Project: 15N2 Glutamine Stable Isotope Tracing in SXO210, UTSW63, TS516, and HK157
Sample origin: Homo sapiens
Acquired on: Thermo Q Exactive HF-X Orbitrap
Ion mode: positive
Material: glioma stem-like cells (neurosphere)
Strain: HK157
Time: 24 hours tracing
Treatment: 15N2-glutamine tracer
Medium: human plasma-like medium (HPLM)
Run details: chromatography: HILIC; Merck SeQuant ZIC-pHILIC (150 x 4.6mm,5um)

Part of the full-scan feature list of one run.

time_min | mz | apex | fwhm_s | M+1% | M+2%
1.34 | 101.071 | 1.5e5 | 23 | - | -
1.34 | 771.510 | 8.9e4 | 24 | - | -
1.34 | 131.117 | 8.4e4 | 9 | - | -
1.36 | 124.087 | 2.8e5 | 10 | - | -
1.36 | 268.299 | 1.6e5 | 20 | - | -
1.36 | 360.375 | 1.4e5 | 14 | - | -
1.36 | 360.234 | 1.1e5 | 23 | - | -
1.36 | 360.373 | 1.0e5 | 10 | - | -
1.36 | 314.180 | 9.9e4 | 14 | - | -
1.36 | 296.294 | 9.7e4 | 31 | - | -
1.36 | 142.122 | 6.8e4 | 9 | - | -
1.36 | 151.096 | 5.6e4 | 9 | - | -
1.36 | 329.323 | 5.6e4 | 11 | - | -
1.38 | 327.200 | 3.4e5 | 13 | - | -
1.38 | 332.363 | 1.4e5 | 9 | - | -
1.38 | 316.264 | 1.2e5 | 15 | - | -
1.38 | 243.206 | 8.5e4 | 15 | - | -
1.40 | 340.356 | 7.8e4 | 13 | - | -
1.40 | 797.525 | 7.6e4 | 23 | - | -
1.40 | 359.205 | 6.6e4 | 11 | - | -
1.42 | 156.138 | 3.4e5 | 13 | - | -
1.42 | 482.234 | 3.2e5 | 39 | - | -
1.42 | 318.299 | 1.2e5 | 21 | - | -
1.42 | 111.055 | 1.1e5 | 28 | - | -
1.42 | 333.346 | 9.8e4 | 11 | - | -
1.42 | 523.357 | 8.3e4 | 33 | - | -
1.42 | 270.154 | 6.9e4 | 7 | - | -
1.42 | 326.377 | 6.1e4 | 7 | - | -
1.44 | 224.843 | 1.9e5 | 13 | - | -
1.44 | 172.152 | 8.8e4 | 10 | - | -
1.44 | 113.059 | 6.6e4 | 10 | - | -
1.44 | 92.057 | 6.0e4 | 13 | - | -
1.46 | 332.296 | 1.5e5 | 10 | - | -
1.46 | 332.349 | 1.4e5 | 15 | - | -
1.46 | 321.130 | 1.2e5 | 14 | - | -
1.46 | 104.107 | 8.2e4 | 30 | - | -
1.46 | 334.294 | 7.9e4 | 14 | - | -
1.46 | 557.008 | 7.6e4 | 11 | - | -
1.46 | 401.260 | 6.9e4 | 6 | - | -
1.48 | 331.258 | 3.6e5 | 21 | - | -
1.48 | 300.288 | 3.1e5 | 50 | - | -
1.48 | 790.556 | 3.0e5 | 39 | - | -
1.48 | 100.075 | 3.0e5 | 9 | - | -
1.48 | 340.392 | 2.5e5 | 21 | 35 | -
1.48 | 522.353 | 2.4e5 | 40 | - | -
1.48 | 332.314 | 2.1e5 | 10 | - | -
1.48 | 335.340 | 1.4e5 | 18 | - | -
1.48 | 741.528 | 1.4e5 | 22 | - | -
1.48 | 116.070 | 1.3e5 | 21 | - | -
1.48 | 90.091 | 1.3e5 | 18 | - | -
1.48 | 83.082 | 1.1e5 | 45 | - | -
1.48 | 180.101 | 1.0e5 | 9 | - | -
1.48 | 453.367 | 8.9e4 | 14 | - | -
1.48 | 333.220 | 8.6e4 | 24 | - | -
1.48 | 108.080 | 8.0e4 | 46 | - | -
1.48 | 248.058 | 7.9e4 | 20 | - | -
1.48 | 789.544 | 7.5e4 | 15 | - | -
1.48 | 242.210 | 7.3e4 | 7 | - | -
1.48 | 772.523 | 7.2e4 | 17 | - | -
1.48 | 427.387 | 7.0e4 | 7 | - | -
1.48 | 825.557 | 6.8e4 | 14 | - | -
1.48 | 83.332 | 5.1e4 | 6 | - | -
1.50 | 277.104 | 2.3e5 | 9 | - | -
1.50 | 304.247 | 1.4e5 | 22 | - | -
1.50 | 315.307 | 6.4e4 | 11 | - | -
1.50 | 298.346 | 6.3e4 | 17 | - | -
1.50 | 76.058 | 5.2e4 | 14 | - | -
1.52 | 261.130 | 2.6e5 | 11 | - | -
1.52 | 286.273 | 1.8e5 | 31 | - | -
1.52 | 785.487 | 9.4e4 | 15 | 94 | -
1.52 | 188.091 | 9.0e4 | 101 | - | -
1.54 | 524.369 | 2.9e5 | 37 | 34 | -
1.54 | 117.102 | 1.5e5 | 7 | - | -
1.54 | 157.083 | 1.3e5 | 5 | - | -
1.54 | 304.287 | 1.2e5 | 14 | - | -
1.54 | 389.396 | 1.1e5 | 28 | - | -
1.54 | 97.076 | 9.7e4 | 21 | - | -
1.54 | 395.398 | 9.5e4 | 18 | - | -
1.54 | 703.547 | 6.5e4 | 13 | - | -
1.55 | 312.361 | 2.9e5 | 28 | 22 | -
1.55 | 272.221 | 2.4e5 | 16 | - | -
1.55 | 224.841 | 2.4e5 | 9 | - | -
1.55 | 83.081 | 2.1e5 | 42 | - | -
1.55 | 198.127 | 1.2e5 | 23 | - | -
1.55 | 96.080 | 1.0e5 | 9 | - | -
1.55 | 172.152 | 8.2e4 | 14 | - | -
1.55 | 445.238 | 7.6e4 | 13 | - | -
1.55 | 295.102 | 7.3e4 | 17 | - | -
1.55 | 232.059 | 5.5e4 | 7 | - | -
1.55 | 528.667 | 5.4e4 | 18 | - | -
1.55 | 100.112 | 4.9e4 | 7 | - | -
1.57 | 233.078 | 1.6e5 | 9 | - | -
1.57 | 187.143 | 6.6e4 | 8 | - | -
1.57 | 112.895 | 6.1e4 | 13 | - | -
1.59 | 372.309 | 2.9e5 | 33 | 33 | -
1.59 | 85.076 | 1.5e5 | 23 | - | -
1.59 | 214.090 | 1.3e5 | 45 | - | -
1.59 | 89.059 | 1.0e5 | 14 | - | -
1.59 | 105.042 | 7.9e4 | 15 | - | -
1.59 | 310.200 | 7.5e4 | 30 | - | -
1.59 | 332.304 | 7.5e4 | 13 | - | -
1.59 | 269.266 | 6.3e4 | 18 | - | -
1.61 | 212.236 | 3.5e5 | 34 | - | -
1.61 | 332.440 | 3.5e5 | 11 | - | -
1.61 | 254.210 | 3.5e5 | 17 | - | -
1.61 | 212.148 | 3.3e5 | 8 | - | -
1.61 | 80.049 | 3.3e5 | 44 | - | -
1.61 | 269.017 | 3.2e5 | 20 | - | -
1.61 | 224.843 | 2.2e5 | 6 | - | -
1.61 | 330.314 | 1.6e5 | 27 | - | -
1.61 | 332.299 | 1.6e5 | 10 | - | -
1.61 | 177.111 | 1.1e5 | 16 | - | -
1.61 | 113.115 | 8.4e4 | 5 | - | -
1.61 | 372.329 | 8.3e4 | 17 | - | -
1.61 | 105.070 | 7.6e4 | 8 | - | -
1.61 | 571.685 | 7.5e4 | 7 | - | -
1.61 | 366.224 | 6.3e4 | 6 | - | -
1.61 | 77.620 | 5.7e4 | 39 | - | -
1.63 | 133.085 | 1.4e5 | 20 | - | -
1.63 | 84.063 | 8.9e4 | 11 | - | -
1.63 | 838.557 | 8.5e4 | 13 | - | -
1.63 | 353.185 | 8.5e4 | 6 | - | -
1.65 | 204.104 | 2.3e5 | 7 | - | -
1.65 | 301.284 | 2.3e5 | 30 | - | -
1.65 | 113.107 | 1.2e5 | 31 | - | -
1.65 | 241.271 | 1.0e5 | 25 | - | -
1.65 | 333.200 | 1.0e5 | 9 | - | -
1.65 | 326.232 | 9.3e4 | 32 | - | -
1.65 | 81.044 | 9.0e4 | 257 | - | -
1.65 | 772.523 | 9.0e4 | 5 | - | -
1.65 | 228.231 | 6.7e4 | 10 | - | -
1.67 | 268.262 | 2.5e5 | 25 | - | -
1.67 | 370.294 | 2.0e5 | 20 | - | -
1.67 | 90.091 | 1.5e5 | 10 | - | -
1.67 | 132.065 | 7.5e4 | 36 | - | -
1.67 | 301.292 | 7.0e4 | 36 | - | -
1.67 | 332.287 | 5.3e4 | 13 | - | -
1.67 | 175.148 | 4.7e4 | 10 | - | -
1.67 | 542.334 | 4.7e4 | 10 | - | -
1.69 | 371.325 | 3.2e5 | 26 | - | -
1.69 | 253.043 | 2.1e5 | 20 | - | -
1.69 | 79.989 | 1.9e5 | 23 | - | -
1.69 | 304.200 | 1.6e5 | 11 | - | -
1.69 | 307.109 | 9.4e4 | 8 | - | -
1.69 | 366.236 | 8.3e4 | 8 | - | -
1.69 | 480.307 | 8.1e4 | 17 | - | -
1.69 | 208.117 | 8.0e4 | 20 | - | -
1.69 | 798.596 | 7.2e4 | 8 | - | -
1.69 | 276.280 | 6.7e4 | 14 | - | -
1.69 | 211.168 | 6.3e4 | 13 | - | -
1.69 | 83.332 | 5.6e4 | 25 | - | -
1.69 | 140.106 | 5.0e4 | 16 | - | -
1.69 | 193.133 | 4.9e4 | 8 | - | -
1.69 | 130.049 | 4.7e4 | 35 | - | -
1.71 | 114.037 | 3.3e5 | 10 | - | -
1.71 | 332.346 | 2.3e5 | 23 | - | -
1.71 | 213.098 | 2.2e5 | 51 | - | -
1.71 | 482.322 | 1.6e5 | 16 | - | -
1.71 | 466.327 | 1.6e5 | 21 | - | -
1.71 | 332.295 | 1.4e5 | 21 | - | -
1.71 | 359.289 | 1.1e5 | 22 | - | -
1.71 | 240.195 | 1.1e5 | 8 | - | -
1.71 | 306.263 | 1.1e5 | 24 | - | -
1.71 | 464.312 | 9.6e4 | 32 | - | -
1.71 | 332.373 | 9.3e4 | 17 | - | -
1.71 | 186.123 | 8.3e4 | 23 | - | -
1.71 | 332.354 | 7.7e4 | 8 | - | -
1.71 | 796.583 | 6.2e4 | 6 | - | -
1.71 | 304.327 | 5.9e4 | 23 | - | -
1.71 | 606.551 | 5.6e4 | 11 | - | -
1.71 | 756.584 | 4.8e4 | 7 | - | -
1.73 | 332.351 | 1.4e5 | 41 | - | -
1.73 | 126.091 | 9.8e4 | 16 | - | -
1.73 | 663.451 | 6.7e4 | 10 | - | -
1.73 | 213.240 | 5.2e4 | 16 | - | -
1.73 | 106.086 | 4.6e4 | 11 | - | -
1.76 | 103.086 | 8.7e4 | 31 | - | -
1.76 | 246.242 | 7.6e4 | 19 | - | -
1.76 | 152.056 | 4.0e4 | 8 | - | -
1.76 | 98.096 | 4.0e4 | 20 | - | -
1.78 | 332.366 | 1.0e5 | 15 | - | -
1.78 | 368.981 | 9.4e4 | 5 | - | -
1.78 | 155.945 | 6.7e4 | 5 | - | -
1.78 | 144.982 | 6.4e4 | 8 | - | -
1.78 | 76.074 | 5.8e4 | 36 | - | -
1.78 | 304.269 | 5.3e4 | 36 | - | -
1.80 | 438.296 | 1.1e5 | 30 | - | -
1.80 | 113.115 | 7.9e4 | 9 | - | -
1.80 | 269.225 | 6.3e4 | 19 | - | -
1.80 | 209.172 | 5.1e4 | 16 | - | -
1.82 | 100.075 | 2.8e5 | 10 | - | -
1.82 | 430.087 | 7.3e4 | 41 | - | -
1.84 | 132.101 | 3.6e5 | 10 | - | -
1.84 | 102.055 | 2.8e5 | 8 | - | -
1.84 | 332.221 | 2.1e5 | 10 | - | -
1.84 | 189.052 | 2.0e5 | 7 | - | -
1.84 | 193.053 | 1.4e5 | 15 | - | -
1.84 | 89.059 | 1.4e5 | 8 | - | -
1.84 | 147.055 | 1.2e5 | 11 | - | -
1.84 | 227.163 | 1.1e5 | 8 | - | -
